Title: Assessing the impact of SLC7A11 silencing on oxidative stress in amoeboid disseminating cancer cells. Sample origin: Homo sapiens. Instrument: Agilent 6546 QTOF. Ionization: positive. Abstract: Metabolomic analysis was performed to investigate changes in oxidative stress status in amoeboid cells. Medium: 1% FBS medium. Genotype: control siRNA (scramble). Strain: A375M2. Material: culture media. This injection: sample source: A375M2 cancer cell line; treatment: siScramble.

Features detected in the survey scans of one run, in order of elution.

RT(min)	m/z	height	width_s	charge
6.50	129.101	3.2e4	11	-
6.50	196.916	6.0e3	8	-
6.51	286.022	1.2e4	15	1
6.51	399.086	5.1e3	8	-
6.53	475.052	8.3e3	16	-
6.53	281.072	7.5e3	10	-
6.53	299.089	7.2e3	14	-
6.53	344.962	6.7e3	14	1
6.53	215.101	6.4e3	31	-
6.53	557.867	6.3e3	15	-
6.55	415.063	8.8e3	8	-
6.55	459.012	6.7e3	10	-
6.55	270.044	6.0e3	13	-
6.55	387.922	5.2e3	12	-
6.56	426.079	3.2e4	7	1
6.56	365.939	1.8e4	14	1
6.56	555.121	9.9e3	8	-
6.56	124.023	9.4e3	13	-
6.56	541.901	8.9e3	13	-
6.56	686.909	8.5e3	12	-
6.56	189.050	6.8e3	8	-
6.56	251.032	6.7e3	8	-
6.56	252.143	6.2e3	19	-
6.56	563.884	5.2e3	15	-
6.58	297.037	3.6e4	9	1
6.58	121.990	3.2e4	12	-
6.58	174.013	2.6e4	11	-
6.58	381.905	1.8e4	13	-
6.58	214.001	1.4e4	16	-
6.58	494.981	1.4e4	11	1
6.58	327.065	1.2e4	8	1
6.58	410.102	1.2e4	7	1
6.58	102.054	1.2e4	21	-
6.58	198.023	1.2e4	15	-
6.58	457.023	9.5e3	11	1
6.58	461.092	7.8e3	12	-
6.58	428.131	7.1e3	10	-
6.58	220.943	6.5e3	10	-
6.58	170.028	5.9e3	15	-
6.58	235.055	5.5e3	8	-
